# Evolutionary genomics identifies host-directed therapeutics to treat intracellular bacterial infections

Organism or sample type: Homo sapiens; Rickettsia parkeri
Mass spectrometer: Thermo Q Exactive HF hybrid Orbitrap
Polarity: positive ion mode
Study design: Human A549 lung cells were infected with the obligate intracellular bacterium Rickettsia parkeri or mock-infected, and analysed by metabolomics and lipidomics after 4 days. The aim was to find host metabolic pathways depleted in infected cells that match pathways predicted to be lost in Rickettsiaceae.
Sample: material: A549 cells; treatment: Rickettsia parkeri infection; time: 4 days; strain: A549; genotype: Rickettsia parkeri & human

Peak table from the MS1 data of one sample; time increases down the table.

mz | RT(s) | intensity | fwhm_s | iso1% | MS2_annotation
175.108 | 477 | 3.0e6 | 3 | 7 |
239.106 | 480 | 2.2e7 | 2 | 9 |
261.088 | 480 | 7.2e6 | 2 | 9 |
90.055 | 482 | 1.3e7 | 1 | - |
219.134 | 482 | 4.0e6 | 3 | 11 |
93.074 | 483 | 1.3e7 | 1 | - |
154.059 | 484 | 1.9e7 | 3 | 4 |
136.048 | 484 | 6.1e6 | 3 | 4 |
132.077 | 484 | 2.7e8 | 3 | 0 | C4H10N3O2+
133.080 | 484 | 1.1e7 | 3 | 1 |
263.146 | 484 | 5.4e6 | 2 | 10 | C8H19N6O4+
133.074 | 484 | 2.8e6 | 3 | - |
91.058 | 485 | 2.7e6 | 2 | - |
90.055 | 485 | 8.6e7 | 2 | 3 |
93.074 | 486 | 3.3e8 | 3 | 0 |
94.077 | 486 | 1.2e7 | 3 | 12 |
132.066 | 486 | 2.9e6 | 3 | 6 | C5H10NO3+
335.095 | 486 | 8.6e6 | 4 | 13 |
137.038 | 486 | 6.2e6 | 6 | - |
269.161 | 488 | 3.9e6 | 4 | 13 |
64.016 | 488 | 2.7e6 | 5 | - |
305.098 | 490 | 3.7e6 | 2 | 12 |
129.066 | 493 | 9.4e6 | 2 | 6 | C5H9N2O2+
203.175 | 494 | 1.3e7 | 3 | 11 | C10H23N2O2+
118.065 | 494 | 4.8e6 | 24 | - |
120.066 | 495 | 9.8e7 | 3 | 0 | C4H10NO3+
217.118 | 495 | 1.6e7 | 3 | 10 | C9H17N2O4+
102.055 | 495 | 1.3e7 | 3 | 4 |
74.060 | 495 | 5.7e6 | 2 | 4 |
175.108 | 495 | 3.5e6 | 3 | 6 |
121.069 | 495 | 4.3e6 | 3 | 2 |
335.095 | 495 | 4.3e6 | 3 | 12 |
173.092 | 496 | 2.9e7 | 3 | 7 |
270.145 | 497 | 3.0e6 | 6 | 14 |
247.129 | 498 | 7.9e6 | 3 | 10 | Val-Glu, C10H18N2O5 [M+H]+
568.309 | 498 | 3.4e6 | 3 | 31 | C25H42N7O8+
233.113 | 500 | 4.4e6 | 3 | 10 |
161.092 | 500 | 1.6e7 | 3 | 7 |
179.048 | 500 | 1.1e7 | 4 | 5 | Cys-gly, C5H10N2O3S [M+H]+
93.074 | 501 | 3.8e6 | 5 | - |
